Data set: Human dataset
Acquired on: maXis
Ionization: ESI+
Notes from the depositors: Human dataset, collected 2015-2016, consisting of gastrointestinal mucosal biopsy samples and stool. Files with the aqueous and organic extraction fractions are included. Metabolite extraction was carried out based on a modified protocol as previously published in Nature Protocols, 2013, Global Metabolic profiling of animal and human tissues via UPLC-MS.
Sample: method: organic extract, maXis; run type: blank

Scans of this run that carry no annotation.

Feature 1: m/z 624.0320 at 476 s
m/z	rel_int (%)
477.9879	4.5
540.0052	11.2
558.0158	4.4
622.0287	100.0

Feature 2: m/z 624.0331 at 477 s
m/z	rel_int (%)
477.9885	4.8
540.0050	13.1
622.0283	100.0

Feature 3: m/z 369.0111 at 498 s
m/z	rel_int (%)
149.0314	45.2
178.0448	44.5
196.8607	49.3
211.9949	47.3
229.0592	46.6
229.9279	45.2
247.9346	80.1
249.9825	65.8
264.8263	45.9
267.9994	48.6
271.9283	100.0
280.8472	43.1
282.1746	43.1
290.9703	43.8
298.9895	57.5
310.0263	47.9
311.9484	58.2
329.9520	69.9
331.9530	45.9
353.9561	56.2
355.9528	50.7

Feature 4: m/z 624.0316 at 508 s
m/z	rel_int (%)
477.9873	5.4
540.0051	13.6
558.0142	4.3
622.0287	100.0

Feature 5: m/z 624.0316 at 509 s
m/z	rel_int (%)
477.9872	4.6
540.0046	11.6
622.0284	100.0

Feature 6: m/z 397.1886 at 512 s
m/z	rel_int (%)
98.9642	11.2
113.9632	31.5
115.9595	100.0
131.9750	10.9
133.9693	57.0
157.8965	11.7
191.0064	11.8
197.0673	11.2
201.8853	11.4
211.9689	12.3
219.8695	10.9
220.8609	19.0
220.9614	11.5
222.8960	17.3
227.9243	10.9
229.9179	14.6
238.8728	17.8
245.0977	11.0
245.9386	15.4
247.9614	12.0
259.0934	11.8
268.8560	10.9
272.9455	11.7
274.9258	15.2
285.1755	12.2
291.9189	11.5
294.9442	12.5
295.1968	14.6
295.9749	13.0
308.9564	12.0
311.9667	11.5
326.9855	20.0
330.9497	11.8
331.2166	13.4
366.3177	12.2
373.9540	16.0

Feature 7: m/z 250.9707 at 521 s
m/z	rel_int (%)
79.0321	5.9
112.9540	7.2
113.9646	6.7
114.9631	11.9
115.9595	100.0
116.0616	5.3
116.9609	11.9
117.9580	5.2
132.0880	5.3
133.9696	37.2
134.9821	5.3
136.9337	6.2
137.0639	8.3
149.9064	6.8
149.9332	6.3
154.9890	6.3
156.9850	6.7
161.0935	6.1
162.8796	6.2
163.0267	5.3
167.9170	15.0
168.9323	9.4
169.0249	6.6
170.9557	9.3
177.0200	5.4
178.9266	6.0
182.9103	9.0
185.9268	7.4
186.9296	6.7
188.9407	6.8
188.9789	6.2
194.9218	8.6
203.9390	9.0
210.0834	5.6
216.8910	7.0
218.8715	6.1

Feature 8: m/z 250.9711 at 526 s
m/z	rel_int (%)
99.1204	5.9
113.9647	6.4
114.9656	6.8
115.9596	100.0
116.9579	6.5
117.9584	8.7
118.0012	5.7
125.0897	5.7
133.9695	27.9
134.9705	7.3
141.9613	7.9
149.9049	7.2
151.9796	6.2
160.9900	7.4
164.9010	5.9
167.0151	8.4
169.1049	8.4
170.9598	8.8
171.8769	5.7
174.8918	6.0
178.9106	6.5
185.9497	8.4
190.8662	7.4
191.8577	5.4
191.9250	6.1
192.8900	8.1
201.9383	6.7
203.9359	10.4
206.9146	6.9
209.9503	6.8
210.9399	6.0
212.9221	5.8
218.8714	6.5
219.9343	5.4
220.9031	6.2
240.0453	7.3

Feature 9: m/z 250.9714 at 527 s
m/z	rel_int (%)
78.8854	7.1
82.9928	10.3
113.9653	20.2
114.9661	9.2
115.8839	6.3
115.9592	100.0
116.9611	6.5
117.9583	8.7
118.9662	7.2
131.9714	6.9
133.9698	28.9
136.0743	8.5
149.9160	7.9
156.8921	7.3
165.9175	5.7
166.9817	6.0
167.9142	6.4
169.9331	8.4
170.8698	9.1
176.9855	7.6
178.1244	10.3
184.9326	5.9
184.9556	9.5
186.9377	6.9
187.0274	6.0
188.9870	6.3
191.1217	7.5
192.9038	6.3
192.9314	6.1
194.9272	8.8
196.1029	8.4
198.9272	6.5
203.9380	6.4
205.9180	6.7
217.9079	7.3
230.8679	8.4

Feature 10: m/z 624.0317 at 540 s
m/z	rel_int (%)
393.9687	4.0
477.9867	5.3
540.0049	12.0
558.0145	4.6
622.0284	100.0

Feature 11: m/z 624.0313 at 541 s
m/z	rel_int (%)
477.9874	5.7
540.0046	11.0
622.0286	100.0

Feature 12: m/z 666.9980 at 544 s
m/z	rel_int (%)
136.0581	5.0
172.9941	4.6
211.9053	4.7
246.0384	5.5
249.9167	6.5
269.9377	4.9
270.9853	4.5
290.0027	4.5
294.9238	5.3
300.9141	5.7
331.9594	6.3
340.8016	6.4
352.9589	6.4
357.2102	5.2
357.8266	5.2
384.8184	4.4
387.6859	6.0
395.9643	4.5
415.9744	6.9
426.4153	4.6
428.9557	4.8
454.0254	5.0
454.7287	5.0
476.7075	4.9
540.0062	17.7
540.0638	5.6
540.0961	5.5
545.2639	5.8
558.0162	9.1
600.9226	5.1
602.0134	11.3
618.2464	5.0
622.0286	100.0
623.0261	16.6
624.0120	7.1
652.1647	4.9

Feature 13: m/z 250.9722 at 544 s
m/z	rel_int (%)
96.9360	10.4
97.9917	6.3
99.9872	7.5
109.9637	10.8
113.9646	10.6
115.9596	100.0
116.9566	7.8
117.9617	8.3
123.1036	8.4
128.8955	6.3
131.9715	12.6
132.9575	8.4
133.9695	29.6
134.9152	7.6
134.9775	8.9
136.0813	9.6
140.9849	9.3
151.9773	8.4
152.9401	8.4
164.9460	9.1
166.9176	10.4
167.9129	5.8
169.9125	7.0
169.9773	7.1
170.9531	9.8
178.8840	6.3
184.9267	7.9
185.9227	8.6
192.9426	6.6
194.9467	6.1
200.9256	7.8
203.9376	6.0
205.9152	10.1
217.9080	7.1
223.9290	7.1
230.8650	10.9

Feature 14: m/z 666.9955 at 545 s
m/z	rel_int (%)
149.0606	4.1
163.0166	4.3
252.9330	4.4
266.9105	4.5
274.9096	5.1
310.9933	4.6
312.9277	4.0
331.9502	5.1
335.1594	4.6
347.8020	4.7
348.8890	4.3
357.2102	4.2
369.9716	4.1
380.8359	4.3
390.9805	4.4
413.9763	6.0
427.3846	6.0
427.6805	4.1
436.0121	5.7
455.9860	5.0
457.9857	5.3
477.9835	4.2
480.2120	6.3
526.7142	4.5
532.4045	4.4
540.0017	13.8
541.0038	5.7
541.0482	5.8
549.7289	4.1
552.3466	4.6
557.9987	6.0
558.0306	6.2
622.0264	100.0
623.0358	15.6
642.0166	5.0
664.7224	5.2

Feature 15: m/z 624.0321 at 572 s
m/z	rel_int (%)
477.9872	5.3
540.0042	12.2
558.0138	5.0
622.0286	100.0

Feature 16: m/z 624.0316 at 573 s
m/z	rel_int (%)
477.9894	5.1
540.0052	13.4
622.0284	100.0

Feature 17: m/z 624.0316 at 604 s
m/z	rel_int (%)
477.9879	5.5
540.0040	12.9
558.0155	4.2
622.0287	100.0

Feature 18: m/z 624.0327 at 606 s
m/z	rel_int (%)
393.9701	4.6
475.9913	4.0
477.9879	6.4
540.0057	14.8
558.0162	5.2
622.0295	100.0

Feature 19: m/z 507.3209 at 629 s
m/z	rel_int (%)
133.9960	6.7
142.0593	6.1
155.0649	6.8
171.0651	5.7
171.9971	5.6
186.0341	5.7
186.9978	5.8
197.9893	6.1
199.0003	6.0
199.0452	6.0
233.0719	6.0
235.1400	6.8
260.1075	14.7
260.9170	5.7
263.0468	7.4
279.0809	5.7
289.8454	7.1
298.8310	5.7
298.9822	5.6
301.1318	10.5
311.7643	6.5
320.1840	5.2
322.1361	6.6
338.9647	5.3
341.0649	5.6
360.9835	5.4
365.2029	6.6
370.8235	5.7
381.1838	6.4
431.0150	6.1
460.1559	8.2
462.1450	5.8
481.8404	5.3
501.0920	6.4
504.3589	5.6
507.3219	100.0

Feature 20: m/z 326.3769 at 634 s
m/z	rel_int (%)
100.9596	29.2
107.0858	25.9
113.1000	27.7
115.9653	23.6
125.0944	42.7
129.1530	24.0
131.0939	23.6
131.9739	22.9
135.1177	42.3
144.1416	25.1
158.9964	25.5
163.1462	21.7
168.1888	25.9
178.0053	22.9
192.8712	33.0
202.8670	37.5
203.8894	24.7
204.8573	37.5
204.8842	24.7
215.8918	72.7
217.8839	33.0
230.8613	23.2
230.8848	24.0
233.8980	71.9
235.8938	28.5
238.8771	49.8
243.8916	32.6
245.8392	23.2
251.9059	30.7
257.8985	22.5
261.9044	25.5
263.8863	21.7
266.2644	22.1
283.1241	22.9
311.3127	25.9
326.3760	100.0

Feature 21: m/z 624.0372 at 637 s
m/z	rel_int (%)
477.9920	5.3
540.0076	13.0
558.0167	5.2
622.0315	100.0

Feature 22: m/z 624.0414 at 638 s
m/z	rel_int (%)
477.9954	6.1
540.0126	12.7
558.0245	5.1
622.0377	100.0

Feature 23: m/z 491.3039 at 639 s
m/z	rel_int (%)
156.9650	13.7
162.9100	14.4
164.0562	11.9
180.0292	11.7
184.0672	13.0
184.8917	15.1
185.1350	14.4
187.0195	10.8
189.0119	10.6
210.1530	11.5
215.1268	11.2
244.0895	11.9
273.1534	10.6
310.2519	13.9
323.2452	12.8
351.2546	14.2
352.2574	12.1
366.1713	12.6
366.6827	11.0
368.7018	11.2
383.6983	11.5
387.0229	12.6
391.0691	10.8
397.4551	11.5
400.7074	12.8
403.7063	12.8
410.7369	11.2
413.3394	11.9
419.2037	16.0
444.2926	11.7
446.1434	13.9
446.7513	12.4
465.0430	10.8
488.3689	13.3
489.3401	14.4
491.3042	100.0

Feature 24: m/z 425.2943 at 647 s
m/z	rel_int (%)
109.0694	9.5
115.9679	8.4
118.9708	11.4
123.1149	8.3
131.0396	8.5
139.0754	9.4
142.9988	8.8
147.9736	9.3
156.9832	8.0
160.9934	8.7
163.0123	8.1
164.9086	10.5
169.0181	8.8
169.0385	10.1
171.0762	9.1
172.9910	8.4
174.9893	13.0
175.9989	8.4
184.9881	11.8
185.0176	8.1
185.8967	9.1
189.0116	15.7
208.0987	8.5
240.0934	9.0
258.9357	8.5
271.1727	9.0
299.1953	9.3
322.8003	8.0
336.8059	8.0
340.1484	8.8
343.2017	8.1
345.8102	8.0
377.2331	8.1
397.2393	8.8
423.2753	9.3
425.2945	100.0

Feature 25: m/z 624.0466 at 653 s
m/z	rel_int (%)
393.9781	4.3
477.9994	6.4
540.0154	16.5
558.0256	5.8
622.0419	100.0

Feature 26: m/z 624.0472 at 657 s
m/z	rel_int (%)
393.9778	4.3
476.0023	4.6
478.0001	6.9
540.0175	13.8
558.0286	4.6
622.0422	100.0

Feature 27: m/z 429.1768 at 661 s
m/z	rel_int (%)
109.1071	42.5
115.9958	46.2
120.9677	48.1
126.9672	44.3
131.0218	62.3
134.0838	56.6
143.0063	50.0
146.9910	53.8
152.9676	54.7
159.1203	51.9
161.9891	54.7
162.0220	59.4
162.9943	55.7
171.0169	46.2
176.9924	43.4
178.9946	50.9
180.9857	60.4
184.0481	50.0
190.0204	43.4
191.0027	49.0
192.9857	49.0
195.0568	63.2
202.1494	64.2
203.0237	55.7
219.0554	51.9
232.1982	45.3
235.0176	49.0
236.0640	45.3
246.0941	50.9
284.8120	51.9
287.1752	50.0
287.2022	67.0
401.1404	45.3
415.1592	55.7
416.1610	100.0
418.7270	49.0

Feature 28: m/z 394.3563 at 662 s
m/z	rel_int (%)
85.9143	2.3
98.9788	3.2
100.0776	2.0
115.9703	4.9
126.9769	2.4
134.0998	26.2
145.0233	2.8
150.9865	2.3
152.9979	2.1
158.9978	5.1
163.8243	2.3
170.9976	5.8
172.9913	2.2
173.0171	2.2
174.9985	3.9
183.0016	2.3
184.9895	2.3
185.0224	2.2
185.9986	2.1
187.0302	3.2
196.0809	2.6
199.0032	2.2
206.1222	2.1
213.0504	2.1
217.8897	2.2
227.9873	2.4
242.0739	2.7
249.7386	3.5
312.1462	2.1
322.2608	7.4
323.2668	6.0
359.0564	2.3
367.2041	2.4
379.3279	2.2
380.3158	2.3
394.3572	100.0

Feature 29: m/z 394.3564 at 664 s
m/z	rel_int (%)
103.9016	1.7
112.8771	1.6
116.9506	1.7
116.9877	2.9
126.9859	1.7
133.0990	1.6
134.0995	16.0
135.1051	1.6
138.0044	1.7
158.0213	1.7
160.0102	1.7
162.9808	1.6
164.0942	1.6
173.0216	2.7
173.0489	1.6
174.9931	5.6
184.9886	4.1
185.0189	1.9
186.9895	1.7
187.0140	2.0
187.0412	1.8
189.0102	2.4
206.1695	2.3
213.0445	1.6
252.8488	1.6
253.8645	1.9
255.8860	1.7
272.1956	1.8
279.1161	1.6
313.1773	1.7
322.2657	2.2
323.2659	7.6
327.2433	1.6
331.1838	1.8
334.8455	1.6
394.3567	100.0

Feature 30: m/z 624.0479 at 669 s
m/z	rel_int (%)
393.9795	4.1
478.0013	6.1
540.0197	14.9
558.0307	5.3
622.0440	100.0
